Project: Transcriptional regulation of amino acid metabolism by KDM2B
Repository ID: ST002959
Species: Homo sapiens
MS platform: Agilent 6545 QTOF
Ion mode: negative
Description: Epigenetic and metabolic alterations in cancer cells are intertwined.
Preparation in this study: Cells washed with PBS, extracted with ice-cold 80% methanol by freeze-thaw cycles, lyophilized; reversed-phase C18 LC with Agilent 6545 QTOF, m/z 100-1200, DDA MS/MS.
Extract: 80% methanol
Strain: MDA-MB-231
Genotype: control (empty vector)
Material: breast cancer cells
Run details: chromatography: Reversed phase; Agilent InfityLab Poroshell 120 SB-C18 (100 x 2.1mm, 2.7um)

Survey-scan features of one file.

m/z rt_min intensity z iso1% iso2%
233.1539 0.08 5.3e4 1 18 -
207.8361 0.23 7.8e4 - - -
117.0179 0.30 9.5e4 - - -
135.0287 0.53 2.3e5 - - -
190.9969 0.55 1.1e5 - - -
219.0310 0.55 5.0e4 - - -
116.9270 0.60 9.9e4 - - -
151.0598 0.68 4.0e4 - - -
207.8361 0.72 7.3e4 - - -
237.0033 0.73 3.5e4 - - -
190.9277 0.77 1.2e5 - - -
207.9305 0.86 6.5e4 - - -
116.9270 0.87 9.9e4 - - -
117.0179 0.92 9.4e4 - - -
409.2667 0.93 3.6e4 1 22 -
178.9768 0.94 2.4e5 - - -
644.2755 0.94 1.7e5 1 30 9
206.9720 0.94 1.6e5 - - -
626.2653 0.94 9.5e4 1 27 -
352.2093 0.94 7.7e4 1 17 -
174.0445 0.94 7.6e4 - - -
222.9838 0.94 5.0e4 - - -
342.1796 0.94 3.9e4 - - -
634.2460 0.94 3.7e4 1 32 32
164.9259 0.97 2.9e5 - - -
166.9232 0.98 1.1e5 - - -
152.9430 0.98 6.3e4 - - -
215.8679 0.98 4.8e4 - - -
146.9599 0.99 1.5e5 - - -
234.9770 0.99 1.3e5 - - -
418.8947 0.99 1.1e5 - - -
163.0409 0.99 7.2e4 - - -
216.9831 0.99 5.9e4 - - -
379.9088 0.99 3.7e4 - - -
114.9872 1.00 3.3e5 - - -
204.9659 1.00 3.0e5 - - -
500.9204 1.00 3.0e5 - - -
516.8976 1.00 2.5e5 1 52 47
302.9692 1.00 2.2e5 1 27 -
278.9073 1.00 2.0e5 1 19 41
